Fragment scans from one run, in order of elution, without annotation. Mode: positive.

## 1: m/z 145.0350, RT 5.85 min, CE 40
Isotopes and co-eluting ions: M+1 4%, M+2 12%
mz_array <- c(56.965, 60.987, 62.929, 78.997, 84.960, 85.028, 85.963, 97.008, 99.003, 99.044, 102.970, 105.003, 116.966, 120.024, 120.981, 121.966, 122.019, 138.991)
intensity_array <- c(15, 2, 1, 4, 100, 2, 3, 16, 3, 1, 28, 1, 4, 1, 13, 3, 59, 3)

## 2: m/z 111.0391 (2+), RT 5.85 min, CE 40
mz_array <- c(55.055, 56.965, 58.505, 67.510, 68.008, 70.013, 74.975, 76.515, 77.013, 79.018, 83.049, 85.521, 86.018, 87.004, 87.505, 88.004, 88.023, 90.947, 96.009, 97.010, 97.029, 98.007, 99.532, 106.015, 113.963, 115.964, 131.974, 133.975)
intensity_array <- c(2, 100, 9, 41, 2, 3, 2, 70, 12, 72, 2, 15, 6, 51, 3, 21, 91, 2, 11, 21, 10, 3, 2, 2, 13, 5, 8, 6)

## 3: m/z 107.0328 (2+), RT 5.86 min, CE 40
mz_array <- c(52.084, 56.965, 63.382, 70.998, 71.505, 79.054, 88.952, 89.204, 89.563, 97.008, 159.337)
intensity_array <- c(16, 63, 18, 15, 20, 36, 23, 16, 15, 100, 17)

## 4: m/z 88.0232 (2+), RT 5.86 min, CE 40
mz_array <- c(56.002, 56.965, 58.505, 60.045, 67.510, 70.065, 74.976, 76.515, 77.013, 77.017, 79.018, 85.521, 86.018, 88.023)
intensity_array <- c(2, 100, 6, 2, 33, 5, 3, 50, 4, 2, 7, 10, 4, 9)

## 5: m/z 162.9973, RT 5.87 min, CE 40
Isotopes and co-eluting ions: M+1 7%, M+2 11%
mz_array <- c(55.055, 56.965, 69.034, 74.079, 79.949, 80.945, 83.012, 84.960, 85.028, 98.956, 99.032, 102.970, 116.966, 117.054, 117.980, 120.981, 135.008, 139.982)
intensity_array <- c(3, 13, 5, 2, 2, 25, 3, 100, 2, 3, 2, 22, 74, 3, 2, 10, 2, 49)

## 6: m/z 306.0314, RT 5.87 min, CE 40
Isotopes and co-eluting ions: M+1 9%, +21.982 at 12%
mz_array <- c(58.042, 126.990, 160.028, 227.064)
intensity_array <- c(44, 47, 100, 54)

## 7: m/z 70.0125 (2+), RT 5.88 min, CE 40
mz_array <- c(52.169, 56.576, 56.965, 58.505, 59.634, 67.510, 76.515, 81.058, 87.241, 96.619, 101.650, 115.074, 116.006, 120.013, 129.576)
intensity_array <- c(2, 3, 100, 4, 3, 49, 54, 3, 3, 3, 3, 3, 3, 3, 3)

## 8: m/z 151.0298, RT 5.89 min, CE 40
mz_array <- c(56.965, 78.997, 86.993, 90.903, 92.901, 97.008, 99.003, 100.024, 105.003, 118.035, 122.019, 123.014, 125.923, 128.019, 146.030)
intensity_array <- c(7, 4, 16, 4, 6, 25, 57, 28, 38, 22, 100, 19, 4, 43, 16)

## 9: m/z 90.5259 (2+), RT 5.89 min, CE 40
mz_array <- c(56.965, 58.505, 67.510, 74.976, 76.515, 77.017, 79.018, 85.520, 88.023)
intensity_array <- c(100, 8, 42, 1, 53, 2, 8, 9, 13)

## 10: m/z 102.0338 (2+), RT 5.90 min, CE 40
mz_array <- c(55.055, 56.965, 58.505, 59.061, 60.045, 60.958, 61.040, 67.510, 70.013, 74.975, 76.515, 79.018, 84.960, 85.028, 85.521, 88.023, 88.525, 97.008, 97.028)
intensity_array <- c(1, 100, 8, 2, 3, 1, 2, 43, 3, 2, 44, 29, 7, 2, 5, 32, 1, 1, 3)

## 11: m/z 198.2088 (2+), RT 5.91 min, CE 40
mz_array <- c(55.055, 58.065, 59.069, 84.081, 98.097, 126.128, 140.143, 141.147, 143.155, 198.209, 256.274, 257.279, 282.291)
intensity_array <- c(2, 100, 3, 2, 2, 2, 29, 3, 2, 2, 13, 2, 1)

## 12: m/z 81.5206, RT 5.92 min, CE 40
mz_array <- c(56.965, 60.958, 68.012, 71.029, 74.976)
intensity_array <- c(100, 6, 1, 11, 3)

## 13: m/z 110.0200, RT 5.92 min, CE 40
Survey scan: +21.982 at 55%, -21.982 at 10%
mz_array <- c(56.965, 72.937, 77.013, 77.999, 79.018, 86.006, 87.004, 88.004, 88.023, 90.948, 96.009, 97.010, 97.029)
intensity_array <- c(24, 5, 1, 2, 14, 1, 100, 5, 17, 4, 28, 5, 3)

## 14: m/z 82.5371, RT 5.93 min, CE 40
mz_array <- c(55.054, 56.050, 56.965, 58.998, 60.022, 62.024, 69.027, 71.029, 72.028, 73.894, 74.096, 77.008, 80.034, 81.033)
intensity_array <- c(2, 2, 80, 2, 6, 6, 7, 100, 2, 2, 2, 3, 53, 3)

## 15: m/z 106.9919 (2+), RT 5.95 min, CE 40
mz_array <- c(53.558, 56.965, 60.780, 64.955, 79.054, 97.008, 115.233, 160.652, 161.018)
intensity_array <- c(20, 45, 21, 22, 40, 100, 21, 22, 22)

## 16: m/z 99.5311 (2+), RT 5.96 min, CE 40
mz_array <- c(56.965, 58.505, 60.045, 67.510, 71.049, 72.044, 72.937, 74.976, 75.233, 75.496, 76.515, 77.013, 79.018, 85.521, 86.018, 87.004, 88.023, 90.948, 96.010, 97.009, 97.029, 113.963, 115.964, 131.974, 133.976, 163.913)
intensity_array <- c(100, 6, 1, 36, 2, 1, 2, 1, 1, 1, 56, 2, 21, 16, 4, 20, 32, 2, 7, 5, 6, 12, 2, 8, 1, 1)

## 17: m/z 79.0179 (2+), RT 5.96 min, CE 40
mz_array <- c(56.965, 58.505, 67.510, 68.012, 74.975, 76.515, 79.018, 85.521, 88.023)
intensity_array <- c(100, 6, 38, 1, 2, 45, 3, 6, 2)

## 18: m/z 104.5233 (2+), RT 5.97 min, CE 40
mz_array <- c(50.741, 56.965, 58.029, 58.065, 60.045, 60.081, 60.958, 61.040, 61.048, 64.108, 67.510, 68.124, 69.506, 76.515, 78.512, 79.018, 80.028, 80.686, 81.014, 84.960, 88.023, 90.020, 91.010, 96.380, 102.971, 123.014, 162.376, 181.898)
intensity_array <- c(6, 100, 7, 65, 7, 24, 95, 12, 8, 6, 37, 6, 50, 41, 71, 7, 5, 7, 23, 54, 30, 35, 12, 6, 7, 6, 7, 6)

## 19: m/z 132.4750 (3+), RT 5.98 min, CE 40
mz_array <- c(55.055, 57.058, 58.065, 59.069, 69.070, 72.937, 81.070, 84.081, 85.089, 86.097, 92.083, 94.094, 96.081, 98.097, 99.003, 100.112, 122.019, 123.117, 126.127, 140.143, 157.170)
intensity_array <- c(11, 1, 100, 3, 7, 6, 4, 4, 23, 2, 2, 1, 2, 1, 2, 8, 5, 4, 2, 22, 11)

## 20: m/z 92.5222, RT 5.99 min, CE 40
mz_array <- c(56.965, 57.034, 58.961, 59.961, 60.958, 71.029, 81.014, 84.960, 90.020)
intensity_array <- c(23, 2, 12, 4, 100, 8, 10, 10, 11)

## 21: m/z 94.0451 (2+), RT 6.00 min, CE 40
mz_array <- c(50.516, 56.965, 58.998, 59.521, 60.022, 62.024, 64.955, 68.527, 69.525, 71.029, 71.504, 71.530, 72.028, 77.532, 80.034, 80.510, 80.535, 81.033, 82.537, 100.024, 118.035, 173.176)
intensity_array <- c(4, 5, 1, 19, 1, 2, 5, 14, 1, 100, 1, 14, 6, 1, 44, 2, 6, 2, 2, 4, 2, 1)

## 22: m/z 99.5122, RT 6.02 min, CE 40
mz_array <- c(55.055, 56.965, 60.044, 72.937, 77.013, 77.999, 79.018, 86.018, 87.004, 88.023, 90.948, 95.023, 96.010, 97.009, 97.029)
intensity_array <- c(1, 100, 1, 4, 6, 1, 21, 4, 18, 24, 4, 1, 5, 6, 2)

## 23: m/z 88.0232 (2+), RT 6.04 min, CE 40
mz_array <- c(56.965, 58.505, 60.045, 67.510, 70.065, 74.976, 76.515, 77.013, 77.017, 79.018, 85.521, 86.018, 88.023)
intensity_array <- c(100, 5, 3, 34, 7, 3, 51, 5, 2, 7, 15, 4, 11)

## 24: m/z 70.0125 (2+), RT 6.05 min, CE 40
mz_array <- c(56.965, 67.510, 68.206, 76.515, 83.834, 101.897)
intensity_array <- c(100, 49, 3, 55, 4, 3)

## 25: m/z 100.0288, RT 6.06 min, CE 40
mz_array <- c(55.054, 56.965, 59.061, 60.045, 72.044, 77.013, 77.017, 79.018, 83.013, 86.018, 88.023, 89.002, 97.010, 97.029, 98.007)
intensity_array <- c(2, 100, 2, 1, 2, 7, 1, 20, 1, 4, 26, 1, 5, 2, 1)

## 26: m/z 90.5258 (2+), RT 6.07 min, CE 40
mz_array <- c(56.965, 58.505, 67.510, 76.515, 77.017, 79.018, 85.521, 88.023, 97.029)
intensity_array <- c(100, 6, 38, 47, 1, 9, 8, 12, 1)

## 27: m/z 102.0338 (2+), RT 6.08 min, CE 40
mz_array <- c(56.965, 58.505, 59.061, 60.045, 61.040, 67.510, 70.013, 74.975, 76.515, 77.017, 79.018, 79.520, 84.960, 85.028, 85.521, 88.023, 88.525, 97.028)
intensity_array <- c(100, 7, 2, 2, 1, 46, 2, 2, 52, 1, 27, 2, 3, 1, 8, 40, 1, 4)

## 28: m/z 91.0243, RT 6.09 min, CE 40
mz_array <- c(56.965, 68.012, 74.975, 77.017, 79.018, 88.023)
intensity_array <- c(100, 1, 1, 2, 7, 9)

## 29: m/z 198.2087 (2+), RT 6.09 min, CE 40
mz_array <- c(55.055, 58.065, 59.069, 84.081, 98.097, 126.128, 140.143, 141.147, 143.154, 198.209, 256.274, 257.278, 282.289)
intensity_array <- c(3, 100, 4, 3, 2, 2, 30, 1, 3, 1, 11, 1, 1)

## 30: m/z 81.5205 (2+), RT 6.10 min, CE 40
mz_array <- c(56.965, 58.505, 59.521, 60.958, 67.510, 68.012, 68.526, 71.029, 74.975, 76.515, 78.512, 79.018, 85.521, 88.023)
intensity_array <- c(100, 7, 4, 3, 46, 1, 3, 12, 2, 51, 3, 1, 7, 2)

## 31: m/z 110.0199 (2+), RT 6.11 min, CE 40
mz_array <- c(56.965, 66.491, 67.510, 68.993, 72.937, 75.496, 76.515, 77.999, 79.018, 85.521, 86.006, 86.506, 87.004, 87.506, 88.004, 88.023, 90.948, 96.009, 97.010, 97.029, 98.512, 113.963, 115.964, 131.974)
intensity_array <- c(11, 2, 4, 1, 4, 1, 7, 5, 7, 2, 2, 2, 100, 4, 4, 9, 4, 22, 5, 2, 2, 22, 2, 23)

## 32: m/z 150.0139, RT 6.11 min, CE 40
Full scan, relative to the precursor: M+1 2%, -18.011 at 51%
mz_array <- c(56.965, 56.976, 71.929, 78.997, 80.993, 84.960, 89.940, 90.903, 97.008, 99.003, 100.024, 104.008, 105.004, 107.950, 118.035, 122.019, 125.961, 128.020, 130.069, 132.004, 136.943, 146.030, 150.014)
intensity_array <- c(3, 2, 3, 4, 2, 2, 3, 2, 13, 51, 4, 2, 3, 4, 3, 100, 13, 9, 2, 2, 2, 3, 48)

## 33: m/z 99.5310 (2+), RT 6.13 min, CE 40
mz_array <- c(56.965, 58.505, 66.491, 67.510, 72.044, 72.937, 74.976, 76.515, 77.013, 79.018, 85.520, 86.018, 87.004, 87.505, 88.023, 90.948, 96.009, 97.010, 97.029, 108.958, 113.963, 114.249, 115.964, 120.950, 131.974, 147.190, 192.647)
intensity_array <- c(100, 10, 1, 44, 2, 5, 1, 53, 5, 13, 15, 9, 28, 3, 31, 2, 8, 9, 2, 1, 17, 1, 5, 1, 10, 1, 1)

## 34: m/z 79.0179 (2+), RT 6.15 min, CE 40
mz_array <- c(56.965, 58.505, 67.510, 74.976, 76.515, 79.018, 85.520, 88.023)
intensity_array <- c(100, 5, 37, 2, 43, 2, 7, 3)

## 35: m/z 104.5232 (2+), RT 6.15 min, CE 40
mz_array <- c(56.965, 58.065, 60.081, 60.958, 61.040, 65.771, 67.510, 69.507, 76.515, 78.512, 79.018, 81.014, 84.960, 85.354, 86.060, 87.517, 88.023, 89.762, 90.020, 91.010, 102.970, 123.180, 128.539)
intensity_array <- c(59, 44, 9, 100, 7, 4, 20, 45, 32, 57, 7, 16, 27, 3, 5, 7, 25, 4, 42, 15, 5, 4, 4)

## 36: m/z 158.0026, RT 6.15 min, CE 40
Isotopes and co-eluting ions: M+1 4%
mz_array <- c(54.947, 55.935, 56.965, 58.065, 70.942, 71.929, 72.937, 78.997, 84.960, 88.952, 88.969, 89.940, 90.947, 97.008, 106.963, 106.992, 107.950, 108.958, 111.968, 114.972, 125.002, 125.961, 128.951, 129.979, 135.945, 140.143, 146.961, 153.956)
intensity_array <- c(3, 71, 2, 8, 4, 3, 30, 16, 3, 4, 3, 3, 15, 96, 3, 15, 3, 4, 11, 3, 100, 11, 18, 8, 4, 3, 25, 19)

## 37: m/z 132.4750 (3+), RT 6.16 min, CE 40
mz_array <- c(55.055, 56.050, 57.070, 58.066, 59.069, 69.070, 72.937, 76.515, 81.070, 84.081, 85.089, 85.520, 85.590, 86.096, 89.002, 90.948, 94.094, 97.009, 98.007, 99.004, 100.112, 108.958, 113.964, 122.019, 123.117, 126.128, 140.143, 157.170)
intensity_array <- c(13, 2, 2, 100, 2, 7, 19, 2, 3, 3, 29, 2, 5, 28, 2, 12, 2, 6, 6, 8, 8, 6, 6, 11, 5, 5, 19, 12)

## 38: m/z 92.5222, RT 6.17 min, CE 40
mz_array <- c(56.050, 56.965, 58.961, 59.961, 60.958, 71.029, 74.060, 78.013, 80.016, 80.035, 81.014, 84.960, 90.020, 91.010)
intensity_array <- c(3, 20, 11, 3, 100, 5, 2, 2, 2, 2, 9, 3, 14, 3)

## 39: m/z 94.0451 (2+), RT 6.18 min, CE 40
mz_array <- c(50.516, 56.965, 59.521, 64.955, 68.527, 69.027, 69.525, 71.029, 71.530, 72.028, 77.008, 80.034, 80.510, 80.535, 81.033, 82.537, 89.040, 100.025, 118.035)
intensity_array <- c(5, 1, 24, 3, 13, 1, 1, 100, 12, 8, 2, 57, 1, 10, 2, 4, 2, 5, 1)

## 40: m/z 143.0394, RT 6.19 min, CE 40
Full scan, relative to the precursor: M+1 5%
mz_array <- c(56.943, 56.965, 72.937, 78.997, 84.081, 84.960, 90.948, 97.008, 102.970, 113.964, 120.023, 120.981, 131.974, 138.991)
intensity_array <- c(3, 13, 4, 2, 3, 100, 2, 10, 27, 3, 17, 13, 3, 3)

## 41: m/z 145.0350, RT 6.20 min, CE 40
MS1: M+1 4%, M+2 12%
mz_array <- c(56.965, 58.065, 60.987, 62.929, 78.997, 80.993, 84.960, 85.028, 86.956, 97.008, 99.003, 100.112, 102.970, 120.981, 121.966, 122.019, 123.022, 138.991)
intensity_array <- c(13, 1, 1, 1, 6, 1, 75, 1, 1, 30, 4, 3, 19, 10, 4, 100, 2, 3)

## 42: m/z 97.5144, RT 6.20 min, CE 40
mz_array <- c(55.935, 56.965, 69.034, 70.942, 71.940, 72.937, 74.998, 77.013, 77.999, 84.002, 86.006, 87.004, 88.952, 90.948, 95.012, 96.009)
intensity_array <- c(2, 29, 2, 1, 1, 16, 4, 2, 2, 2, 13, 100, 1, 11, 1, 23)

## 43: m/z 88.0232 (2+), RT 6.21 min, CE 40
mz_array <- c(56.002, 56.965, 58.505, 60.045, 67.510, 70.065, 71.013, 74.975, 76.515, 77.013, 79.018, 85.520, 86.018, 88.023, 97.029)
intensity_array <- c(1, 100, 5, 4, 36, 11, 2, 3, 51, 5, 6, 14, 5, 8, 3)

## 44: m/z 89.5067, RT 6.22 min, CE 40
mz_array <- c(56.965, 72.937, 74.975, 79.018, 87.004)
intensity_array <- c(100, 1, 3, 10, 5)

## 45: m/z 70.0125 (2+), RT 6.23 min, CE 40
mz_array <- c(52.954, 55.013, 56.965, 67.510, 76.515)
intensity_array <- c(6, 5, 100, 34, 43)

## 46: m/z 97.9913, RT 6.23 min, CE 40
mz_array <- c(55.935, 56.965, 72.937, 74.998, 77.999, 84.003, 86.007, 87.004, 90.948, 96.010)
intensity_array <- c(2, 13, 14, 2, 4, 1, 7, 100, 15, 23)

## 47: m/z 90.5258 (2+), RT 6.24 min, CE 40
mz_array <- c(56.965, 58.505, 67.510, 76.515, 77.017, 79.018, 85.521, 88.023)
intensity_array <- c(100, 7, 45, 51, 2, 9, 9, 12)

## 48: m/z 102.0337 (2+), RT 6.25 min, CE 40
mz_array <- c(56.965, 58.065, 58.505, 59.061, 60.045, 61.040, 67.510, 70.013, 74.097, 74.976, 76.515, 77.017, 77.518, 79.018, 84.960, 85.521, 88.023, 88.525, 95.049, 97.028)
intensity_array <- c(100, 1, 8, 1, 2, 1, 46, 3, 3, 2, 52, 1, 1, 26, 1, 7, 37, 1, 1, 4)

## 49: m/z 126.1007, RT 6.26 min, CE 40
mz_array <- c(56.965, 84.960, 97.074, 98.087, 99.090, 102.970, 109.028, 109.075, 120.981, 126.101)
intensity_array <- c(22, 99, 5, 1, 10, 18, 2, 49, 6, 100)

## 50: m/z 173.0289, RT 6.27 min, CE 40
mz_array <- c(85.074, 90.903, 99.090, 109.074, 113.069, 126.101, 127.105, 137.069)
intensity_array <- c(2, 1, 3, 16, 2, 100, 4, 2)

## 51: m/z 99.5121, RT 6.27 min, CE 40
mz_array <- c(56.965, 71.049, 72.937, 77.013, 79.018, 84.882, 86.018, 86.915, 87.004, 88.004, 88.023, 90.948, 96.009, 97.028)
intensity_array <- c(100, 2, 7, 4, 17, 1, 7, 1, 27, 5, 28, 5, 10, 2)

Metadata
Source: Canis lupus familiaris
Acquired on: Thermo Q Exactive Orbitrap
Material: serum
Run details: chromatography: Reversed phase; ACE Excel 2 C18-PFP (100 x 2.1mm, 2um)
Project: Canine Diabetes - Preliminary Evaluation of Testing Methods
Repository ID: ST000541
